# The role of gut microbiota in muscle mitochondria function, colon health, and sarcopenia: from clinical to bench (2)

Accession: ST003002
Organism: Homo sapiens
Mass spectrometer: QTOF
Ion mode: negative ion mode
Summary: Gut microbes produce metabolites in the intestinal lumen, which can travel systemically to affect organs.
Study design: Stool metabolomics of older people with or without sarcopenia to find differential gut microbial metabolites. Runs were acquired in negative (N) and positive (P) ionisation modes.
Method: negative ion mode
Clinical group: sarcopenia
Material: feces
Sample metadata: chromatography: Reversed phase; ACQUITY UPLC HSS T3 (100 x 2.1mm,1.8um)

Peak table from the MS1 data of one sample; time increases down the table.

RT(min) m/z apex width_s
1.12 530.136 6.2e2 4
1.12 462.146 6.1e2 2
1.12 205.071 6.0e2 19
1.12 548.145 5.7e2 3
1.12 459.144 5.5e2 2
1.12 270.074 5.3e2 2
1.12 179.056 5.1e2 2
1.12 415.172 5.1e2 2
1.12 529.150 5.0e2 2
1.12 246.098 4.6e2 5
1.12 127.040 4.5e2 3
1.12 503.117 4.4e2 2
1.12 340.087 4.2e2 2
1.12 437.090 4.2e2 2
1.12 391.133 4.1e2 3
1.12 358.097 4.1e2 2
1.12 263.075 4.0e2 2
1.12 272.079 3.8e2 7
1.12 108.046 3.4e2 3
1.12 435.123 3.2e2 2
1.13 287.077 1.2e3 3
1.13 144.066 1.0e3 3
1.13 540.052 9.2e2 3
1.13 662.100 9.0e2 3
1.13 207.087 9.0e2 3
1.13 191.055 8.3e2 3
1.13 313.140 8.1e2 2
1.13 143.036 7.3e2 5
1.13 244.082 7.2e2 5
1.13 235.081 6.9e2 2
1.13 134.047 6.5e2 2
1.13 92.026 6.4e2 2
1.13 254.077 5.6e2 3
1.13 203.056 5.5e2 8
1.13 238.073 5.2e2 11
1.13 170.046 5.0e2 2
1.13 94.030 4.7e2 3
1.13 168.066 4.5e2 3
1.13 215.002 4.5e2 3
1.13 306.090 4.5e2 3
